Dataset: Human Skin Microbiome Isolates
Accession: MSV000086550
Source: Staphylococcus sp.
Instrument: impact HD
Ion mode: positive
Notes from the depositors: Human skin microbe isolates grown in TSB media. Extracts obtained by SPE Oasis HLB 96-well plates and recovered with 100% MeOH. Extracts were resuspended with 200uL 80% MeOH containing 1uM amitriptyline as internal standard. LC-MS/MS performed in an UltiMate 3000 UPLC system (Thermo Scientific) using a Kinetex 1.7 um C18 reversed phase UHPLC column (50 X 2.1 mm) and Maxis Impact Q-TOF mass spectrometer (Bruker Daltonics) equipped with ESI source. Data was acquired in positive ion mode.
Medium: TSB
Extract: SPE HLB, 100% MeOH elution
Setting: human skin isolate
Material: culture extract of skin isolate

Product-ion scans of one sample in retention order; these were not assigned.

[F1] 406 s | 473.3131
strong (>30%): 249.052 305.119 361.183
medium (5-30%): 251.032 306.120 307.096 339.313 362.186 363.161 417.246 418.256
weak (<5%): 147.093 173.015 250.056 471.323

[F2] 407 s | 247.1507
strong (>30%): 124.060
medium (5-30%): 83.026 120.052 125.062 148.061 154.048 165.091
weak (<5%): 70.029 98.027 103.024 107.031 172.089 189.092

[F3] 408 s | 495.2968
strong (>30%): 495.297
medium (5-30%): 493.213

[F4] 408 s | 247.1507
strong (>30%): 124.059
medium (5-30%): 107.030 120.052 125.062 148.062 153.041 154.048 165.091
weak (<5%): 83.025 103.023 105.042 131.024 166.092

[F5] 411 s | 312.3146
strong (>30%): 312.314
medium (5-30%): 100.045 102.063 298.249
weak (<5%): 256.247

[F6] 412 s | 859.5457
strong (>30%): 859.543
medium (5-30%): 631.330
weak (<5%): 323.083 528.297 632.337

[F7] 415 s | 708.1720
strong (>30%): 708.170
medium (5-30%): 223.046 225.047 284.997 285.996 286.992 299.049 299.246 300.049 327.275 355.063 356.060 357.061 358.059 360.019 361.015 373.093 495.264 537.493 538.493 551.324 607.389

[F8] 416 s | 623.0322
strong (>30%): 477.986 540.004 558.015 623.031
medium (5-30%): 287.935 289.930 329.947 331.943 351.951 393.963 413.970 415.967 455.982 457.979 475.989 541.006
weak (<5%): 274.918 290.914 291.926 333.939 353.948 373.957

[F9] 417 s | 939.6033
strong (>30%): 939.601
medium (5-30%): 937.581
weak (<5%): 415.169 416.173 471.235 472.238 473.239 527.302 528.298 582.235 583.245 620.296 638.304 640.425 661.404 676.361

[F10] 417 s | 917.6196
strong (>30%): 259.154 415.169 471.233 527.297
medium (5-30%): 219.156 260.157 416.173 472.238 528.301 563.226 564.229 581.236 582.240 583.361 619.289 620.291 637.300 638.304 675.355 676.355 731.420 732.422

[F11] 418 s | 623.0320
strong (>30%): 477.985 540.004 558.014 623.032
medium (5-30%): 125.964 289.930 331.943 351.951 393.964 413.970 415.968 455.982 457.980 475.989 541.005
weak (<5%): 269.923 287.934 291.925 333.938 353.947 373.957 395.959

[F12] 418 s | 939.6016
strong (>30%): 939.601
medium (5-30%): 937.586
weak (<5%): 219.155 415.170 416.173 471.239 472.240 527.296 528.300 529.305 564.228 582.236 661.418 694.372 873.566

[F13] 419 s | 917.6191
strong (>30%): 259.155 415.168 471.234 527.298 528.299 581.236
medium (5-30%): 219.157 260.159 416.171 472.236 473.240 563.226 564.227 582.237 583.365 619.290 637.301 675.355 676.354 693.365 731.419 732.422

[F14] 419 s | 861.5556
strong (>30%): 415.168 471.234 527.297
medium (5-30%): 149.034 163.090 219.155 259.152 416.172 472.239 509.455 528.303 529.306 563.224 565.520 581.233 582.235 619.292 620.293 675.357 731.417 859.184 859.543

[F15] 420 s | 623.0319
strong (>30%): 477.985 540.004 558.015 623.032
medium (5-30%): 289.930 290.913 331.943 351.951 393.963 413.970 415.965 455.982 457.978 475.989 541.006
weak (<5%): 125.963 269.922 291.926 333.937 349.954 353.945 373.956

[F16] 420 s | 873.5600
strong (>30%): 873.559
weak (<5%): 145.022 285.225 299.252 300.247 510.460 511.456 617.319 618.322 631.330 645.349 646.353 659.363

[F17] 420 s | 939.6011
strong (>30%): 939.602
medium (5-30%): 937.586
weak (<5%): 219.158 415.167 416.172 471.229 472.234 527.298 528.301 582.241 620.285 639.433 694.374 873.562 874.558 936.572

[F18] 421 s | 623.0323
strong (>30%): 477.984 540.004 558.014 623.032
medium (5-30%): 269.922 289.931 291.925 329.947 331.943 351.950 353.944 373.956 393.963 413.969 415.966 455.982 457.979 475.990 541.006
weak (<5%): 125.964 333.938 478.982

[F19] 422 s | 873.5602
strong (>30%): 873.559
medium (5-30%): 645.347
weak (<5%): 194.982 299.254 441.291 510.458 617.317 618.333 631.327 646.360 659.372

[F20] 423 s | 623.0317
strong (>30%): 477.985 540.004 558.016 623.032
medium (5-30%): 289.931 290.915 331.943 333.938 351.950 353.946 373.956 393.964 413.971 415.965 455.982 457.977 475.989 541.006
weak (<5%): 125.963 269.922 287.935 329.946

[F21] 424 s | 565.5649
strong (>30%): 282.266 310.298
medium (5-30%): 281.281 283.268 299.293 309.316 311.302 327.328
weak (<5%): 95.054 284.274 300.295 301.307 310.249 312.311 328.329 562.393 565.559

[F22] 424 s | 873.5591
strong (>30%): 873.559
medium (5-30%): 617.312
weak (<5%): 271.215 283.003 285.225 589.276 608.382 618.324 631.329 645.354 646.346 647.355

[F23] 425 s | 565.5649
strong (>30%): 282.265 310.299
medium (5-30%): 281.283 283.268 299.294 309.314 311.303 327.325
weak (<5%): 284.279 300.295 312.309 328.331 547.561 562.298 565.563

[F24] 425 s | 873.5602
strong (>30%): 873.559
weak (<5%): 509.460 510.450 617.314 631.326 645.346 646.352

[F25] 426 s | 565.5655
strong (>30%): 282.266 310.299
medium (5-30%): 281.280 283.269 299.293 309.316 311.302 327.325
weak (<5%): 284.277 300.295 312.307 328.329 565.562

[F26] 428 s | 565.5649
strong (>30%): 282.266 310.298
medium (5-30%): 281.281 283.270 299.293 309.315 311.302 327.327
weak (<5%): 284.274 300.297 312.312 328.329 547.555 562.292 565.569

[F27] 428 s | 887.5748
strong (>30%): 887.576
medium (5-30%): 645.343
weak (<5%): 194.980 299.249 523.470 646.344 647.358

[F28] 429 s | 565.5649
strong (>30%): 282.266 310.299
medium (5-30%): 281.282 283.270 299.294 300.298 309.315 311.301 327.325
weak (<5%): 284.274 312.307 328.328 565.564

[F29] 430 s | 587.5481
strong (>30%): 587.547
medium (5-30%): 558.013
weak (<5%): 310.299 475.179 475.988 584.291 585.416 585.492 586.044

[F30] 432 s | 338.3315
strong (>30%): 81.036 83.051 88.043 102.060 121.073 149.107 256.253

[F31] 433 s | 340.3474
strong (>30%): 340.347
medium (5-30%): 116.077
weak (<5%): 83.052 102.059 125.065 149.104 158.131 186.165 256.251 323.114

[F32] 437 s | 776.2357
strong (>30%): 223.045 299.049 355.061 356.060 359.020
medium (5-30%): 149.019 167.032 225.026 281.036 284.996 297.071 300.051 301.049 341.008 357.057 360.021 361.020 371.092 372.092 373.078 429.083 430.081

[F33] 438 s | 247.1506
strong (>30%): 124.059
medium (5-30%): 83.027 107.030 120.052 148.061 154.049 165.089
weak (<5%): 65.999 98.028 125.062 172.089 189.093

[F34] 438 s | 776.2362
strong (>30%): 299.049 355.060 359.020
medium (5-30%): 149.019 223.046 224.047 225.025 281.037 284.997 297.068 300.048 301.049 341.004 356.060 357.059 360.021 371.094 372.091 415.028 429.082 430.082 431.083

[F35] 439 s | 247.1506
strong (>30%): 124.059 148.062
medium (5-30%): 107.030 120.052 125.062 154.049 165.090
weak (<5%): 70.031 83.025 98.028 103.023 172.090 189.095

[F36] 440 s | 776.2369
strong (>30%): 299.051 355.061 359.020
medium (5-30%): 167.035 223.046 224.049 225.027 266.986 281.038 284.998 297.071 300.049 341.005 356.063 357.059 371.090 373.080 429.081 430.086 445.116 446.115 503.096

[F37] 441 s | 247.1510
strong (>30%): 124.059
medium (5-30%): 107.032 120.053 148.063 165.090
weak (<5%): 65.997 93.034 125.063 149.058 154.050 172.093 189.092

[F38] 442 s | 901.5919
strong (>30%): 901.591
medium (5-30%): 645.347
weak (<5%): 299.244 300.253 313.265 314.262 347.080 537.485 538.489 617.315 618.324 646.349 659.366 660.376

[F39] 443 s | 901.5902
strong (>30%): 901.591
medium (5-30%): 645.344
weak (<5%): 299.246 300.247 313.264 537.482 539.498 617.309 646.353 647.345 659.365 660.373 661.374 687.393

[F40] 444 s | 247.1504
strong (>30%): 124.059
medium (5-30%): 83.028 107.030 120.051 125.063 148.062 154.049 165.089
weak (<5%): 70.029 98.027 103.025 189.089

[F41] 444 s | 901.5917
strong (>30%): 901.591
medium (5-30%): 645.348
weak (<5%): 299.247 313.262 314.266 405.128 538.488 617.311 646.353 647.357 659.361 660.364 673.390 687.400

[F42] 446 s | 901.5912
strong (>30%): 901.591
medium (5-30%): 645.348
weak (<5%): 194.981 355.123 538.483 617.319 646.344 687.382

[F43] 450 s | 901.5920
strong (>30%): 901.592
medium (5-30%): 645.341
weak (<5%): 299.245 300.246 537.491 659.364 687.400

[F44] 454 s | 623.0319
strong (>30%): 477.985 540.004 558.015 623.031
medium (5-30%): 289.929 331.942 351.951 393.963 413.970 415.966 455.983 457.980 475.990 541.006
weak (<5%): 269.923 290.914 329.949 333.940 352.936 353.947 373.956 478.984

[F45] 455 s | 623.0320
strong (>30%): 477.985 540.003 558.015 623.032
medium (5-30%): 269.924 289.930 290.914 331.943 351.950 353.947 393.963 395.960 413.970 415.966 455.982 457.979 475.988 541.006
weak (<5%): 291.926 333.938 349.953 373.957

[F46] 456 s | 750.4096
strong (>30%): 709.382 710.386 711.381
medium (5-30%): 712.383
weak (<5%): 198.957 447.146 631.431 693.349 695.354 713.384 750.415

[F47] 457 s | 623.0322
strong (>30%): 477.985 540.003 558.016 623.031
medium (5-30%): 287.934 289.929 291.925 331.943 333.939 351.951 353.946 393.963 413.970 415.966 455.984 457.978 475.990 541.006
weak (<5%): 290.914 373.957 395.960 559.018

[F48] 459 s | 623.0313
strong (>30%): 477.986 540.003 558.015 623.032
medium (5-30%): 289.930 290.913 331.943 351.951 353.947 393.962 413.970 415.966 455.982 457.980 475.989 541.006
weak (<5%): 125.964 287.933 291.927 373.954 391.967 395.958

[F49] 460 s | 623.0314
strong (>30%): 477.985 540.004 558.014 623.032
medium (5-30%): 289.930 290.913 291.927 331.943 351.950 353.947 393.964 413.968 415.965 455.982 457.978 475.990 541.007
weak (<5%): 125.964 269.922 287.935 333.942 395.960

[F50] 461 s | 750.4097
strong (>30%): 709.382 710.384 711.383
medium (5-30%): 712.384
weak (<5%): 124.059 283.250 693.348 695.348 709.676 713.389 714.399

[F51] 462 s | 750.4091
strong (>30%): 709.382 710.387 711.380
medium (5-30%): 712.384
weak (<5%): 124.059 198.953 216.966 283.251 569.318 653.328 693.363 694.360 713.385 714.389 750.401

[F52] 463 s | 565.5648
strong (>30%): 282.266 310.299
medium (5-30%): 95.053 281.280 283.266 284.275 299.290 309.319 311.304 327.328 328.331 563.445
weak (<5%): 251.111

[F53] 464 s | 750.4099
strong (>30%): 709.382 710.385 711.382
medium (5-30%): 712.386
weak (<5%): 124.058 198.957 569.310 631.428 693.356 695.348 713.386 750.407

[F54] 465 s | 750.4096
strong (>30%): 709.383 710.386 711.382
medium (5-30%): 124.059 712.385
weak (<5%): 105.039 124.009 457.196 513.266 514.266 569.318 625.378 693.350 694.351 695.353 713.389 750.401

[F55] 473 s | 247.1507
strong (>30%): 124.059
medium (5-30%): 107.029 120.052 148.061 154.050 165.091
weak (<5%): 83.026 103.022 125.062 149.067

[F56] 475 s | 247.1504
strong (>30%): 124.059
medium (5-30%): 83.026 107.031 125.063 148.062 154.049 165.088
weak (<5%): 98.028 108.035 120.053 149.063 189.092

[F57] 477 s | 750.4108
strong (>30%): 709.383 710.385 711.382
medium (5-30%): 712.384
weak (<5%): 283.252 311.280 693.354 695.357 713.387

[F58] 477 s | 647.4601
strong (>30%): 647.458
medium (5-30%): 291.103 347.167 441.285 442.289
weak (<5%): 134.076 147.092 161.106 189.143 235.044 292.108 348.175 367.137 385.221 403.239 460.300 479.262 591.393 592.401 608.420 609.430 645.555

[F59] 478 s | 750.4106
strong (>30%): 709.383 710.386 711.382
medium (5-30%): 311.284 712.386
weak (<5%): 283.249 284.251 312.285 693.353 694.357 695.343 713.384 748.579 750.415

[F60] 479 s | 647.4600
strong (>30%): 647.459
medium (5-30%): 147.091 291.102 347.168 385.222 441.284 442.291 591.393
weak (<5%): 161.109 189.142 235.036 292.103 348.172 386.225 403.237 404.235 423.198 479.265 585.529 592.396 608.421 645.558

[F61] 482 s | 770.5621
strong (>30%): 283.250 311.283 340.312 368.343 770.562
medium (5-30%): 284.254 312.288 341.313 369.349 380.302 408.337 646.574 647.574
weak (<5%): 107.939 194.983 409.339

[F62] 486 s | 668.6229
strong (>30%): 283.250 311.282
medium (5-30%): 284.257 309.269 312.288 668.618
weak (<5%): 285.260 313.287 551.506 665.293

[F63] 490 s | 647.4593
strong (>30%): 347.167 647.461
medium (5-30%): 147.092 291.104 441.287 442.285 519.264 587.499 592.415 645.343 645.541
weak (<5%): 348.165 591.391
